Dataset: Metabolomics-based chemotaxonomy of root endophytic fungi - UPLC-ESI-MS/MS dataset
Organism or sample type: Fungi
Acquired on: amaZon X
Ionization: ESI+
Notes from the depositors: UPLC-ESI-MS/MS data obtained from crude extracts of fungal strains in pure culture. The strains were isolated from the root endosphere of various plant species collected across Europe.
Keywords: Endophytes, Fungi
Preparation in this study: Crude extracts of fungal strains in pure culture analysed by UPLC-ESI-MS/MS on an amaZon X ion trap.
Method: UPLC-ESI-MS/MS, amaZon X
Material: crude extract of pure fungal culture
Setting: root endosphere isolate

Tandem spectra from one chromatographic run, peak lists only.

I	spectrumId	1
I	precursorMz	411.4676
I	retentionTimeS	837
# m/e	RA %
161.0708	20
173.1062	13
205.0932	20
211.0988	11
231.0784	12
251.1604	17
267.1208	16
269.1713	49
271.0943	22
284.1541	13
285.1252	78
286.0831	17
287.1440	100
288.2460	15
299.1791	16
309.1412	18
323.2449	16
327.2356	11
341.2447	29
342.2718	18
353.1891	20
393.2554	32

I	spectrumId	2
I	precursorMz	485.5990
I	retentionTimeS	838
# m/e	RA %
163.1160	26
227.0521	31
228.9899	50
255.1204	39
256.2372	39
305.0933	44
311.2093	35
315.0531	33
330.0662	56
377.3348	29
399.0481	31
412.3097	30
425.2293	32
429.3467	33
439.2966	26
441.0812	27
443.1467	28
460.8972	34
466.2945	54
467.2034	100
468.3159	69
469.2120	46

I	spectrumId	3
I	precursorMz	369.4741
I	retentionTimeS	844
# m/e	RA %
145.1130	17
159.1420	17
163.1742	18
187.1486	23
199.0999	14
215.1663	15
227.1485	35
229.1580	36
241.1616	15
245.1751	30
255.1766	22
269.1989	55
270.1545	30
271.1736	24
273.1106	21
281.1935	15
309.1986	29
323.2241	100
324.2111	21
333.1927	23
351.2042	76
352.2491	19

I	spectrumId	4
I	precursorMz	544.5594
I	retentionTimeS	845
# m/e	RA %
159.0751	4
161.0185	46
162.0376	6
178.0496	21
179.1188	5
202.0617	9
208.0718	5
213.0777	4
230.1172	11
231.0751	4
247.2599	12
248.0264	100
249.0081	17
249.9874	5
265.2064	28
266.2263	5
526.2152	5

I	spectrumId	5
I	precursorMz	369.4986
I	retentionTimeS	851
# m/e	RA %
145.0659	19
159.1292	20
161.1326	29
163.2001	20
175.1528	26
177.1465	19
187.1246	28
201.1407	19
215.1817	22
227.1290	51
229.2180	38
245.1008	40
255.1826	41
269.1815	58
270.2089	52
271.1976	30
273.1260	28
309.2022	45
323.2246	100
324.2911	42
333.2325	25
351.1896	89

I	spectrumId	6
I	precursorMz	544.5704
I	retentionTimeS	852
# m/e	RA %
161.0338	62
178.1202	23
202.0603	15
208.0716	17
220.0520	16
230.0836	15
247.1128	18
248.0189	100
249.0809	18
262.1213	18
265.2332	56
313.2033	16
314.1453	14
393.2697	27
415.3036	16
481.2590	24
485.2892	16
509.3080	14
524.3794	14
525.3970	31
527.0703	16
528.3663	18

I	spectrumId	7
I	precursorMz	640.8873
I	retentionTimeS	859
# m/e	RA %
255.2686	5
283.2634	100
284.2429	19
311.2116	9
331.0505	5
383.2452	7
553.2680	11
554.1504	6
555.2137	22
593.2814	6
594.1777	6
599.1321	5
603.4635	6
606.4268	7
621.2981	19
622.2667	18
623.0212	6
623.4193	13
625.3255	7
635.4343	9
636.4492	6
638.4852	7

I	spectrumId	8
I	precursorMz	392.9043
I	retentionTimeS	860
# m/e	RA %
112.9369	7
149.0002	100
149.9911	6
167.0158	22
211.1161	5
237.1117	5
249.2055	4
259.8736	6
260.1248	5
265.1076	5
267.0961	10
268.1610	26
269.1237	9
279.0502	40
280.1121	7
281.1705	17
289.1343	8
309.2057	7
321.1913	6
335.2108	5
373.1950	4
375.2249	7

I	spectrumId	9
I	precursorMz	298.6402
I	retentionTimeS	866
# m/e	RA %
107.1465	56
122.0729	7
130.1156	37
130.9903	52
166.1440	32
171.2095	72
214.0842	100
215.1111	10
236.9907	69
253.1470	48
267.9550	9
268.1805	40
269.2724	63
270.0843	64
280.0532	99
282.1156	35

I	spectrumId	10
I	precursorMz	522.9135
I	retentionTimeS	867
# m/e	RA %
268.2498	6
270.3156	100
272.3284	5
299.3655	15
351.1566	5

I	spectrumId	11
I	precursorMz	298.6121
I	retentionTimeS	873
# m/e	RA %
139.1461	81
158.1450	21
233.2388	22
252.7614	9
254.0219	100
254.7407	88
264.2090	52
268.3339	51

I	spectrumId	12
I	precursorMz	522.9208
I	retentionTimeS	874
# m/e	RA %
296.3665	59
297.2023	82
299.3726	56
321.0646	35
322.2020	62
323.2374	39
351.2148	36
363.1393	36
395.2309	36
439.0661	49
441.2244	37
449.2162	32
461.1424	29
465.3703	100
475.3318	51
476.2841	42
477.3608	96
479.3225	30
504.3801	54
505.3174	61
506.3876	60
507.3644	31

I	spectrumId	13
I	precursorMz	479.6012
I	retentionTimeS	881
# m/e	RA %
197.0602	100
198.1652	9
203.1685	8
227.0530	10
239.1717	17
279.1367	11
283.3131	10
295.2403	11
311.2001	13
323.1806	9
349.1534	32
393.2182	12
421.2041	20
432.1163	12
435.2246	17
437.1918	19
449.2724	9
460.9633	11
461.2422	21
461.4370	27
462.1566	12
463.3054	40

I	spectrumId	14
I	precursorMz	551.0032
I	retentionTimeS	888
# m/e	RA %
296.3104	5
298.3709	100
299.3700	12
534.3477	5
535.2080	7
535.4144	12

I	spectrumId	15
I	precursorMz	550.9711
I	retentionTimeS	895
# m/e	RA %
296.2005	8
298.3701	100
299.2954	19
343.1550	6
393.0790	8
489.3477	6
491.2643	5
505.1993	6
506.3533	4
531.3015	9
533.2164	22
534.2336	10
535.3190	32

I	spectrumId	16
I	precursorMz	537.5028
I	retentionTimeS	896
# m/e	RA %
197.0856	14
213.0567	8
255.0991	100
256.0770	10
282.3253	6
491.3618	15
492.5784	6
502.4255	18
503.5546	8
520.4201	19
521.4060	6
521.5552	4

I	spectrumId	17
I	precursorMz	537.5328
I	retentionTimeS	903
# m/e	RA %
197.1457	11
213.0840	15
253.0142	6
255.1176	100
256.1089	16
297.0404	4
326.3517	4
331.1636	4
441.2009	4
464.2556	4
475.1446	5
479.2821	6
491.1314	5
491.3947	7
492.5068	6
497.2073	31
518.4392	49
518.7075	11
519.4780	26
520.5213	7

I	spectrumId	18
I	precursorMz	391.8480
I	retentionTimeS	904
# m/e	RA %
147.0755	9
149.0023	14
171.0743	6
173.1052	27
195.0491	6
211.1008	6
213.0862	7
223.0717	7
231.2691	9
237.0884	9
247.0622	7
249.1110	9
251.1352	7
265.1250	100
266.1437	83
267.1221	39
268.1608	7
279.1149	9
293.1177	5
307.1364	20
321.1642	6
322.1375	5

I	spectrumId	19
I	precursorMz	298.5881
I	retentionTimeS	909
# m/e	RA %
206.8655	33
228.8970	53
251.2095	46
253.0217	100
279.0530	24

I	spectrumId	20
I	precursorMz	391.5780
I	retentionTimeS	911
# m/e	RA %
148.9635	23
172.9284	17
194.9865	15
227.1387	16
237.0931	13
265.1270	91
266.1162	100
267.0642	58
278.8297	16
306.2294	23
307.1700	23
321.0771	13
331.0082	38
331.2219	17
332.1538	17
345.2592	19
348.9503	14
349.2961	15
372.3136	21
373.1423	20
375.1960	15
376.0961	26

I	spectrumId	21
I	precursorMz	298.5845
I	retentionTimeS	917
# m/e	RA %
111.1452	13
129.8970	17
137.1158	27
140.1464	32
203.8657	21
241.8085	100
252.7720	51
256.1781	44
268.2455	34
270.2605	85
278.1449	17
280.2137	29

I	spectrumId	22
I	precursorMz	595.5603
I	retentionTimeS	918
# m/e	RA %
213.1006	4
255.1488	21
256.0947	7
271.1151	20
313.1317	100
314.1246	12
469.1836	5
509.1822	7
577.2831	11

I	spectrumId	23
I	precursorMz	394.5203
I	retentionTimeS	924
# m/e	RA %
134.1408	100
135.1227	15
173.0804	5
211.1382	5
251.1740	4
253.1313	9
267.1643	15
268.1021	67
269.1008	23
282.0994	6
308.1666	7
322.2714	32
323.2244	43
324.2079	6
335.2368	6

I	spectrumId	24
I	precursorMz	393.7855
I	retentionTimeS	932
# m/e	RA %
211.1227	12
225.1005	7
251.1425	6
252.1425	4
267.1693	20
268.1401	100
269.1458	45
283.1631	5
309.1704	6
323.2446	5
335.2812	12
375.2262	6

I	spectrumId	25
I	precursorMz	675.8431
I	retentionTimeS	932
# m/e	RA %
233.8658	25
263.1545	16
390.3657	23
406.0845	21
418.3383	20
419.1082	72
497.4279	17
503.3666	21
541.2149	100
541.3850	20
549.1587	78
555.3361	30
568.8969	17
574.3033	22
578.4597	46
629.2968	58
630.3587	29
631.3397	20
632.5536	29
637.8344	18
644.2193	23
657.2350	83

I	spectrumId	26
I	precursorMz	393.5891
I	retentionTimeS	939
# m/e	RA %
199.1211	10
211.1336	9
251.1563	8
253.1166	6
265.1417	5
267.1566	22
268.1484	100
269.1621	35
270.1551	5
309.1489	5
335.2330	16
336.2630	9
375.2369	4
377.2874	6

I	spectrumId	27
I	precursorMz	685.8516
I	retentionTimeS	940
# m/e	RA %
304.1783	80
329.1782	54
349.0530	73
372.1782	55
435.3658	62
457.3970	94
487.3031	44
515.2094	49
525.1785	64
555.2406	53
587.5229	49
599.1996	94
601.2816	57
617.4280	94
637.8969	42
641.4249	64
643.1326	69
657.2720	54
665.5848	52
667.4488	94
680.8967	48
683.3816	100

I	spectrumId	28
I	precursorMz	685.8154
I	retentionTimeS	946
# m/e	RA %
329.1349	17
370.2926	8
371.2174	46
387.2614	11
428.9216	9
429.2648	100
430.1942	16
464.3967	9
475.6782	10
599.2302	24
611.2646	9
615.3885	12
615.6084	9
617.4238	18
620.0217	7
642.4262	12
643.3066	7
647.3256	8
667.2412	12
681.4447	11
683.2965	52
683.5470	7

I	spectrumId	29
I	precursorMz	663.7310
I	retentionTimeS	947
# m/e	RA %
495.2307	21
496.2616	14
543.3856	7
551.2827	83
552.2747	36
553.2719	6
607.3335	100
608.3117	24

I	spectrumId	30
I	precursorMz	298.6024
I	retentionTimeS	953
# m/e	RA %
170.0844	100
219.0173	18
236.2744	46
253.1107	14
254.1454	23
255.1391	83
256.1788	82
282.2721	71
